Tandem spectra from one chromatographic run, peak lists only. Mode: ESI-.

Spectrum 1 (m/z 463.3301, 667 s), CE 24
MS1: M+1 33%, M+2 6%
59.0125 : 100, 61.9870 : 32, 92.0758 : 10, 116.1538 : 5, 176.9358 : 6, 403.3084 : 7, 461.3337 : 10

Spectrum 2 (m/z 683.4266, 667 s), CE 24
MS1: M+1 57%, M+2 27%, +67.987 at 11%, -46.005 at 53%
61.9869 : 31, 65.9773 : 16, 82.0390 : 16, 92.0731 : 37, 115.9196 : 24, 158.9746 : 24, 206.9980 : 18, 376.8773 : 18, 380.1308 : 19, 505.3224 : 100, 529.1438 : 22, 623.3083 : 26

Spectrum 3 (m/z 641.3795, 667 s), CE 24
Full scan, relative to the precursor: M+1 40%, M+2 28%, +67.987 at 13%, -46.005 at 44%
55.0290 : 38, 61.9870 : 60, 92.0748 : 80, 118.9131 : 41, 179.9153 : 53, 383.3507 : 51, 463.2720 : 100, 505.3197 : 74

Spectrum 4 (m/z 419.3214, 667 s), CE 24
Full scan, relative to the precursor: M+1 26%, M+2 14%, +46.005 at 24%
59.0126 : 100, 61.9872 : 37, 63.0223 : 35, 71.9666 : 37, 79.1075 : 34, 92.0761 : 59, 104.1186 : 35, 148.1773 : 40, 417.2108 : 55

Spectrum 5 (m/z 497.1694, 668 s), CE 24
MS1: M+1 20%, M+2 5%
59.9158 : 12, 84.0256 : 13, 92.0752 : 19, 160.9200 : 16, 164.8354 : 15, 171.9828 : 30, 489.0710 : 21, 497.1683 : 100

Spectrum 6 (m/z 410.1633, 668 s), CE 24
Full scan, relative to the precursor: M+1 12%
61.9869 : 21, 71.0039 : 10, 325.1851 : 100, 326.1887 : 33, 375.0358 : 11

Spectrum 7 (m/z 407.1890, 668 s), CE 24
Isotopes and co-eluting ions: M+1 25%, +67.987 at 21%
61.9870 : 20, 92.0734 : 20, 111.9017 : 14, 141.8288 : 14, 151.0222 : 14, 217.9731 : 19, 325.1856 : 81, 339.1986 : 100, 340.2009 : 20

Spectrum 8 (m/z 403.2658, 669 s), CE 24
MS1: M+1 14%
61.9870 : 24, 92.0753 : 34, 269.0342 : 25, 271.0309 : 20, 403.2624 : 100

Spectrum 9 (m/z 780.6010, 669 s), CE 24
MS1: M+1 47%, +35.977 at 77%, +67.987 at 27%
61.9870 : 100, 96.9226 : 12, 114.8482 : 11, 255.2333 : 37, 256.2365 : 11, 279.2309 : 15, 281.2495 : 19, 282.2536 : 13, 303.2332 : 16, 304.6695 : 12, 313.0988 : 12, 331.2661 : 13, 333.2742 : 17, 525.6913 : 14

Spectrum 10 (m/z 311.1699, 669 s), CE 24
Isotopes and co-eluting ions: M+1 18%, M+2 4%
183.0126 : 1, 311.1696 : 100

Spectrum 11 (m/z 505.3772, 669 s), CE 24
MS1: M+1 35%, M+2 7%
59.0125 : 100, 445.3538 : 8, 446.3558 : 4, 459.3290 : 35, 460.3327 : 12

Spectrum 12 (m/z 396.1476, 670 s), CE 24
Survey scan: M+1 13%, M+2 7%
52.0598 : 6, 61.9869 : 29, 83.0490 : 33, 92.0728 : 15, 94.8645 : 9, 311.1695 : 100, 312.1728 : 21, 339.2005 : 21

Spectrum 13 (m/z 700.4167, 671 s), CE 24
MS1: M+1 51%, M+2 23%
58.0698 : 6, 61.9870 : 100, 67.0063 : 5, 92.0743 : 13, 176.2078 : 6, 281.2502 : 36, 378.7205 : 8

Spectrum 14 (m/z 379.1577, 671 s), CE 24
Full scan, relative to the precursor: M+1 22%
60.0806 : 8, 62.0856 : 8, 92.0757 : 14, 111.0126 : 9, 113.8662 : 10, 283.2660 : 20, 286.9662 : 11, 297.1525 : 33, 298.1552 : 12, 311.1700 : 100, 312.1729 : 21

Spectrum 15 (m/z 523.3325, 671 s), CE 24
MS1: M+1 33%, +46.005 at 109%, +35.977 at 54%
53.9242 : 10, 61.0729 : 9, 61.9871 : 100, 165.1401 : 12, 288.2792 : 11, 391.2333 : 62, 392.2399 : 14, 474.2237 : 13, 474.2937 : 13, 494.3499 : 14

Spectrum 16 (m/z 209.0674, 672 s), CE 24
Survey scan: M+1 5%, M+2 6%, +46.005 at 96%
61.9870 : 49, 76.9688 : 38, 92.0722 : 29, 92.0769 : 29, 119.9617 : 44, 124.0723 : 17, 127.0003 : 25, 145.9918 : 19, 191.0563 : 30, 203.8423 : 16, 207.0122 : 37, 209.0669 : 100

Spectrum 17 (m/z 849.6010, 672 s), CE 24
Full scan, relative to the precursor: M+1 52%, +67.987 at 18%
61.9870 : 100, 82.0809 : 12, 255.2332 : 42, 281.2476 : 12, 311.2953 : 28, 347.9976 : 9, 420.2994 : 10, 774.5976 : 12

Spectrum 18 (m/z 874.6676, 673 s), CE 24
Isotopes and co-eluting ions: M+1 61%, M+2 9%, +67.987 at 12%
61.9870 : 100, 76.0583 : 12, 92.0750 : 33, 112.9841 : 19, 137.1772 : 10, 175.0629 : 11, 281.2486 : 29, 448.3956 : 13, 610.9011 : 12

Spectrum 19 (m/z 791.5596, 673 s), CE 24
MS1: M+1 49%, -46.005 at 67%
61.9871 : 7, 92.0754 : 9, 196.9576 : 5, 222.1859 : 4, 253.2177 : 11, 255.2337 : 28, 281.2492 : 100, 282.2527 : 21, 464.3196 : 8, 484.3542 : 4, 728.5626 : 10, 730.5707 : 12, 731.5771 : 7

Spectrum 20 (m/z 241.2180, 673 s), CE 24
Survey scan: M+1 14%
59.0125 : 14, 61.9870 : 18, 92.0127 : 4, 92.0749 : 7, 171.9866 : 4, 239.1652 : 5, 239.2020 : 9, 241.2176 : 100

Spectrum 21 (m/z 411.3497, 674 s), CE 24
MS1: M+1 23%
61.9869 : 10, 83.0490 : 100, 92.0763 : 12, 111.0967 : 9, 126.8382 : 8, 127.0393 : 8, 174.8149 : 8, 178.1318 : 8, 306.3384 : 9, 311.1664 : 11, 325.1848 : 61, 326.1898 : 23, 398.2554 : 10, 411.3477 : 21

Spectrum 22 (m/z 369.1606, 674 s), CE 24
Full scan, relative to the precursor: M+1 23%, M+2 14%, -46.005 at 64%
61.9839 : 26, 61.9869 : 100, 83.0488 : 36, 311.1692 : 93

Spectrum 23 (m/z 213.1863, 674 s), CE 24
59.0124 : 14, 61.9870 : 38, 75.0881 : 7, 80.0618 : 6, 92.0724 : 13, 92.0777 : 9, 130.9721 : 8, 167.8722 : 10, 168.9891 : 18, 178.1028 : 7, 180.0334 : 18, 180.8590 : 10, 213.1858 : 100

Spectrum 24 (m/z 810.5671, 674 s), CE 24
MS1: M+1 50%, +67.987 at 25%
61.9870 : 19, 92.0748 : 50, 97.9518 : 10, 115.8970 : 11, 281.2495 : 100, 282.2517 : 21, 328.7874 : 14, 464.2135 : 12, 529.1748 : 15, 728.5533 : 17

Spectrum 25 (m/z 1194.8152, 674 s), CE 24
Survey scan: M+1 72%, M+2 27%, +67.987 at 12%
101.0232 : 62, 161.0452 : 82, 176.8893 : 48, 179.0564 : 98, 221.0658 : 71, 250.0559 : 49, 255.9913 : 60, 284.9358 : 57, 553.1892 : 49, 810.6832 : 48, 871.6633 : 54, 1052.8982 : 53, 1134.7928 : 100, 1185.3685 : 54

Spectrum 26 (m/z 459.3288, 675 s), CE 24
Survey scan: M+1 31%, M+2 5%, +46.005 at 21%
51.0375 : 4, 61.9870 : 2, 300.8966 : 2, 309.1902 : 2, 446.3482 : 1, 459.3282 : 100

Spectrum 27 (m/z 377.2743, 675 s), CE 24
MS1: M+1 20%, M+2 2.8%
98.8697 : 100, 128.1308 : 93, 240.7546 : 92, 361.9060 : 92

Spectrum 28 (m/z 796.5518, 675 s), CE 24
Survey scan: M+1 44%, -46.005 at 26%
61.9870 : 24, 102.0438 : 8, 218.8215 : 8, 281.2493 : 100, 282.2535 : 17, 404.8944 : 10, 728.5635 : 15

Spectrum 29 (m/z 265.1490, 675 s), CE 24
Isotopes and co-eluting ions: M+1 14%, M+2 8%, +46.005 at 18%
61.9869 : 27, 92.0723 : 19, 92.0774 : 18, 96.9590 : 15, 149.8953 : 10, 225.9608 : 11, 265.1481 : 100

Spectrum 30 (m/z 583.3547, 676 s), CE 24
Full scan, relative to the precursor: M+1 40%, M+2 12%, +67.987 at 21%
61.9869 : 13, 76.9692 : 13, 86.1031 : 14, 92.0720 : 18, 95.8671 : 13, 274.7827 : 15, 287.0073 : 18, 391.2363 : 100, 392.2379 : 30

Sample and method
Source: Homo sapiens
MS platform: Thermo Q Exactive Orbitrap
Sample: genotype: IFITM3 overexpression; strain: K562; material: cultured cells; group: K562 Oe-IFITM3; chromatography: Reversed phase; ACQUITY UPLC HSS T3 (150 x 2.1mm,1.8um)
Data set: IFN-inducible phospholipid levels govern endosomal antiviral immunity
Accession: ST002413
